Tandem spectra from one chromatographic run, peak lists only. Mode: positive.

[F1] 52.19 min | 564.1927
strong (>30%): 519.3231 545.5302 546.5263 547.4764
medium (5-30%): 163.0895 251.2967 281.0788 283.2077 341.3091 342.4192 346.2689 409.0813 421.0989 423.1228 424.1272 427.3498 445.1777 462.4609 476.0579 476.6800 488.5104 490.6608 494.6574 501.4076 503.5104 504.6795 505.5419 518.4464 520.3455 528.6879 548.4279
weak (<5%): 279.2218 295.0335 366.3172 393.2390 437.3481

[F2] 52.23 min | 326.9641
strong (>30%): 326.9635
weak (<5%): 98.9839 174.9913 311.9393

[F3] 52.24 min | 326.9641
strong (>30%): 250.9289
medium (5-30%): 174.8805 309.2849
weak (<5%): 123.1201 127.0676 139.0160 157.0480 163.1374 177.1432 179.1340 181.0787 196.0284 209.2169 217.7997 221.1353 239.2401 253.1993 266.2665 267.1411 269.1827 281.2065 283.1997 284.2412 285.2169 291.1735 308.2602

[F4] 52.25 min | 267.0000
strong (>30%): 91.9540 98.9846 123.1172 131.0496 167.0719 169.0843

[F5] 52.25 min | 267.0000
strong (>30%): 249.1940
medium (5-30%): 111.1002 123.0642 151.1807 155.0731 165.1231 169.0760 170.9275 191.2054 194.2349 197.0874 203.1509 207.1389 209.1833 211.1576 213.1899 222.1464 225.1738 231.2749 250.0848
weak (<5%): 71.9992 105.0949 128.9945 137.1591 166.1114 173.0656 175.2286 179.1953 185.0272 189.1454 193.2463 207.8309 220.2179 224.2459 231.8924 235.2884

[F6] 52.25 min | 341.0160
strong (>30%): 324.9849 341.0160
weak (<5%): 91.0569 109.1011 145.8178 155.0918 168.8503 202.0946 229.8794 240.2786 309.6631

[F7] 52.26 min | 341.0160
strong (>30%): 281.2510 323.3050 324.8726 326.0698
medium (5-30%): 133.1205 171.1326 211.1371 253.1093 281.9772 283.2218 285.2969 295.2421 296.2817 299.2539 305.3152 322.2502 326.8970
weak (<5%): 99.0817 109.1501 111.0873 137.0596 155.0851 177.1702 193.2092 201.1710 205.1737 225.1835 235.0291 243.2799 267.2515 269.1806 277.3167 280.2126 284.2739 297.2764 306.2084

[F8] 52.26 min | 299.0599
strong (>30%): 109.1010 119.0497 187.0639 192.8625 261.1237 273.0695

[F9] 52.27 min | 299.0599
strong (>30%): 239.2312 281.1629
medium (5-30%): 179.1772 199.0721 211.1687 221.2574 225.1911 235.2856 237.1625 241.1754 253.2065 254.1485 257.2094 263.2342 264.2217 267.2988 271.2738 282.0534 282.9308
weak (<5%): 83.0887 109.0564 127.1299 130.9493 137.1010 163.2139 168.9753 170.0745 188.8500 207.1090 213.1579 217.1180 228.1997 243.1406 244.2439 250.1200 255.2931

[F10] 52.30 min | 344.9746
strong (>30%): 271.1465 285.3162 287.1749 299.2437 300.1592 303.1267 327.2372 328.1841
medium (5-30%): 106.1235 123.1292 125.1050 180.1374 181.0700 197.1072 213.1778 235.1843 237.1968 241.2007 244.1526 255.2010 257.2725 263.0897 281.3369 282.3513 283.1375 284.2230 286.2742 302.1067 309.3598 326.2563 328.9662
weak (<5%): 153.1067 163.1189 166.1230 186.2316 245.1149

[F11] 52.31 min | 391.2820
strong (>30%): 149.0224 293.3013 391.2780
medium (5-30%): 292.2985
weak (<5%): 95.0854 109.1010 123.1172 124.0815 148.9898 161.8567 163.1439 167.0319 256.2799

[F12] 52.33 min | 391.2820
strong (>30%): 113.0637 148.9790 279.1048
medium (5-30%): 166.9547 261.0313 292.3050 293.2881 373.3796
weak (<5%): 251.0305 280.1656 289.1911 331.3311 346.2412 355.3308 374.2964

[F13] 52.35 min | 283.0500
strong (>30%): 265.2037
medium (5-30%): 187.2085 237.1370 241.1940 247.2436 255.2204 267.1522
weak (<5%): 83.1041 99.1295 107.1022 113.0722 118.9150 125.0456 135.1026 142.0934 153.1255 166.1862 171.1751 173.0441 177.1856 182.1738 184.0947 185.0201 191.1612 199.1830 200.7897 207.1724 209.0884 217.7681 221.1660 223.2268 224.2035 225.2158 227.2652 229.1172 266.2560

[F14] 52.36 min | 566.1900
strong (>30%): 521.5466 547.6732 548.4619
medium (5-30%): 177.0960 184.0917 237.1551 253.2205 255.0924 257.1460 280.1932 283.1491 311.1393 348.2263 366.7245 370.9776 372.0973 381.3231 387.3184 411.4069 423.4326 425.3293 426.3661 431.3197 467.3695 468.7523 478.5762 503.4702 507.5851 508.3598 510.2723 513.2596 519.5069 520.8989 522.6469 537.5890 549.7101

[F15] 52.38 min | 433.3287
strong (>30%): 85.1092 127.0841 141.0970 275.1053 289.0961 320.9090
medium (5-30%): 99.0903 148.9479 293.1570 307.2473 322.9209 415.3762 416.3144
weak (<5%): 167.0961 208.9672 211.0309 213.2475 238.9902 261.2833 287.8044 289.9212 319.0345 322.0472 323.9339 341.2434 343.0373 345.0077 370.1958 375.3785 377.2449 388.2272 397.3712 414.4753 424.9462

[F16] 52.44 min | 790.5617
strong (>30%): 184.0778 605.6396
medium (5-30%): 550.3959 649.6194
weak (<5%): 480.4553 606.5723 648.6531 730.6075 731.6776 732.7220 746.6108 747.5902 772.6655

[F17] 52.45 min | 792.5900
strong (>30%): 184.0173 651.5934
medium (5-30%): 607.6090
weak (<5%): 185.0015 482.5045 551.3774 605.5837 606.7377 650.7875 652.4683 729.6388 748.6082 749.5845 774.6941

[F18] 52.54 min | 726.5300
strong (>30%): 362.3449 364.3362 365.3117 366.2855 708.5940
medium (5-30%): 361.3265 363.3488
weak (<5%): 266.3283 267.2855 367.1195 585.6602 666.5944 667.5952 681.5763 707.6404 709.6597

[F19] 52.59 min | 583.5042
strong (>30%): 279.2772 565.5283
medium (5-30%): 201.1528 203.0935 267.2995 269.2136 271.2045 277.2889 285.2380 287.3042 491.5036 509.5510 520.5847 538.4769 566.4717
weak (<5%): 131.0591 135.0980 171.1413 185.1454 187.1777 191.2066 219.2044 255.1945 284.3062 297.3720 303.3087 313.3094 315.2738 373.4268 382.4614 393.4112 409.4119 419.4342 453.2448 481.4944 547.5837

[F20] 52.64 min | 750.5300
strong (>30%): 609.5452
medium (5-30%): 364.2607 365.2711 366.2527 386.2930 387.2900 390.2883 732.5940
weak (<5%): 184.0261 362.2861 385.2576 388.2459 389.3096 610.4558 706.5511

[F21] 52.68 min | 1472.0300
strong (>30%): 706.6818 766.7460 873.6719
medium (5-30%): 575.7034 599.8406 669.5987 725.9132 763.8506 768.6833 780.9189 868.5863 871.8306 872.5001 879.8129 889.6960 890.6700 923.7670 948.7400 949.7739 950.9263 970.0604 1052.9524 1083.6613 1107.6281 1231.8706 1282.2305
weak (<5%): 576.7658 726.7166 771.7606 904.6006 947.1221 951.6289

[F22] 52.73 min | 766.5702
strong (>30%): 184.0609 625.6181
medium (5-30%): 526.4205
weak (<5%): 480.4243 626.5493

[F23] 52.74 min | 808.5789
strong (>30%): 184.0175 748.5983
medium (5-30%): 624.6051 749.5793
weak (<5%): 496.4617 552.4670 623.6931 625.5778 747.5833 750.5825 790.7139

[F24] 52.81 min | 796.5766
strong (>30%): 183.9754 753.5613
medium (5-30%): 655.6019 673.5695 737.6196
weak (<5%): 184.7889 412.2714 445.4614 487.3418 505.2395 510.4517 526.3646 613.6515 627.6053 653.6639 736.6757 754.5309 764.6241 778.5085 779.5620

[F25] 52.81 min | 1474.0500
strong (>30%): 184.0723 1297.5955
medium (5-30%): 101.0313 150.9625 150.9735 160.0291 188.1470 301.8800 424.0334 439.9459 579.4684 582.2331 669.4316 1149.9891 1176.9438 1185.0894 1262.9989 1307.6724 1324.7354

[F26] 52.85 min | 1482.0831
strong (>30%): 717.8540 766.8580 767.7728
medium (5-30%): 476.3750 528.0459 648.6202 707.7529 716.8145 723.6696 734.4557 745.6423 747.0193 752.7274 802.7739 932.7704 949.6246 950.7316 1063.8558 1124.7620 1186.1143 1202.0431 1379.3960
weak (<5%): 715.6230 722.9663 733.6938 748.1797 749.5620 760.7129 765.8900 831.8418

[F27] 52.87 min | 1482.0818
strong (>30%): 716.6362 766.7288
medium (5-30%): 730.8552 734.8113 736.6149 746.9058 750.5795 763.0244 765.2881 780.7794 790.7390 870.8582 873.8738 877.7079 899.8033 918.0292 950.0326 1179.9868 1225.9080 1253.8784 1370.2968 1437.0165 1439.3586 1446.4166 1466.8550
weak (<5%): 509.8727 532.9104 735.8262 881.7942 1275.7351 1359.2655 1378.0322 1449.9722

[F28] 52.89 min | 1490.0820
strong (>30%): 732.6807 758.7328 784.7579
medium (5-30%): 706.6378 733.7026 746.6071 759.6315 772.6707 798.8777 915.9838 942.7207 1429.0460 1431.6343 1472.2554
weak (<5%): 560.7228 684.5225 707.6907 720.6917 722.6962 747.2322 760.3907 769.7771 770.7863 782.2325 794.9354 889.6089 908.8135 941.7268 951.8104 968.8165 1026.2421 1053.9048 1378.4486 1392.9188 1416.7469 1430.9362

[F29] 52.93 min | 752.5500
strong (>30%): 364.2632 365.2632 366.2763 388.2997 389.2821 390.2743 391.2795 392.2745 611.5637 734.5999
medium (5-30%): 361.2935 362.2792 363.2741 387.3064 583.6206 610.5823 733.6050
weak (<5%): 203.1583 266.2434 267.2534 268.2098 293.3477 367.3620 393.2135 512.4124 609.5988 647.4960 693.5405 707.5804 709.6562 735.5671

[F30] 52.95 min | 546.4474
strong (>30%): 447.3285 528.4969 529.4592
medium (5-30%): 483.3914 501.4452
weak (<5%): 137.1437 141.1095 163.1183 181.1290 184.1127 193.1395 249.2192 297.1944 339.2971 346.3030 360.2883 395.0906 405.2883 411.2702 416.3683 425.5003 429.2473 441.4696 445.2858 448.0803 457.3422 465.3790 486.4600 487.3632 488.4707 489.4775 500.4399 502.7444 510.4881 527.6792 530.3459

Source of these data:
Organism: Mus musculus
Acquired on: LTQ Orbitrap Velos
Preparation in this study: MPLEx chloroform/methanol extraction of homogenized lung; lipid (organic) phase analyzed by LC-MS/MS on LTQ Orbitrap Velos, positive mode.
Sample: treatment: mock infection (PBS); time: 2 days; method: lipidomics LC-MS/MS positive mode, LTQ Orbitrap Velos; material: lung
Title: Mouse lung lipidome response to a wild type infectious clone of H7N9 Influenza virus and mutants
